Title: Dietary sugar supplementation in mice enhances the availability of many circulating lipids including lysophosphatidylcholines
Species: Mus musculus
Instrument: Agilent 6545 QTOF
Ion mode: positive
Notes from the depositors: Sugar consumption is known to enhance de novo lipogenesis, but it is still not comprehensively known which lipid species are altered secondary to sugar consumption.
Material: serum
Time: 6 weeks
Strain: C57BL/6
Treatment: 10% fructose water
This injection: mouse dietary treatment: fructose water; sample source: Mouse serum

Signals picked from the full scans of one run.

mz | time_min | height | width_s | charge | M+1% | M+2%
529.4 | 24.58 | 4.2e2 | 7 | - | - | -
744.7 | 24.60 | 1.3e3 | 3 | 1 | 62 | 25
1360.2 | 24.60 | 4.9e2 | 3 | 1 | 104 | -
1334.2 | 24.61 | 5.2e2 | 5 | 1 | 119 | -
239.2 | 24.61 | 3.9e2 | 9 | - | - | -
685.6 | 24.63 | 2.0e3 | 5 | - | - | -
1349.2 | 24.63 | 5.4e2 | 4 | - | - | -
1336.2 | 24.63 | 4.5e2 | 6 | - | - | -
947.9 | 24.63 | 4.3e2 | 6 | - | - | -
1032.0 | 24.63 | 4.1e2 | 8 | - | - | -
381.4 | 24.63 | 1.3e3 | 6 | 1 | 33 | -
1323.2 | 24.63 | 6.1e2 | 4 | - | - | -
281.3 | 24.63 | 4.0e2 | 5 | - | - | -
920.9 | 24.64 | 5.4e2 | 7 | 1 | 61 | -
686.6 | 24.65 | 9.8e2 | 5 | 1 | 31 | -
940.9 | 24.65 | 5.1e2 | 10 | 1 | 68 | -
711.6 | 24.66 | 4.2e2 | 4 | - | - | -
946.9 | 24.67 | 5.2e2 | 7 | - | - | -
1337.2 | 24.67 | 3.7e2 | 4 | - | - | -
765.6 | 24.68 | 4.9e2 | 14 | - | - | -
478.4 | 24.68 | 3.6e2 | 7 | - | - | -
283.3 | 24.68 | 1.3e3 | 10 | - | - | -
986.9 | 24.69 | 7.9e2 | 5 | - | - | -
699.6 | 24.69 | 5.9e2 | 2 | - | - | -
529.4 | 24.69 | 4.6e2 | 6 | - | - | -
482.4 | 24.69 | 3.7e2 | 20 | - | - | -
934.9 | 24.70 | 1.7e3 | 3 | 1 | 53 | 26
960.9 | 24.70 | 1.5e3 | 5 | 1 | 79 | 25
1350.2 | 24.70 | 5.6e2 | 2 | - | - | -
948.9 | 24.70 | 5.5e2 | 3 | 1 | 63 | -
677.6 | 24.70 | 4.6e2 | 2 | - | - | -
502.4 | 24.70 | 4.0e2 | 14 | - | - | -
864.8 | 24.71 | 2.4e3 | 4 | 1 | 64 | 20
974.9 | 24.71 | 5.5e2 | 4 | 1 | 59 | -
689.6 | 24.71 | 4.6e2 | 10 | - | - | -
838.8 | 24.71 | 4.3e2 | 4 | - | - | -
916.9 | 24.72 | 1.7e3 | 6 | 1 | 80 | 24
673.6 | 24.72 | 1.1e3 | 15 | 1 | 58 | -
987.9 | 24.72 | 6.4e2 | 5 | - | - | -
942.9 | 24.72 | 5.6e2 | 8 | 1 | 76 | -
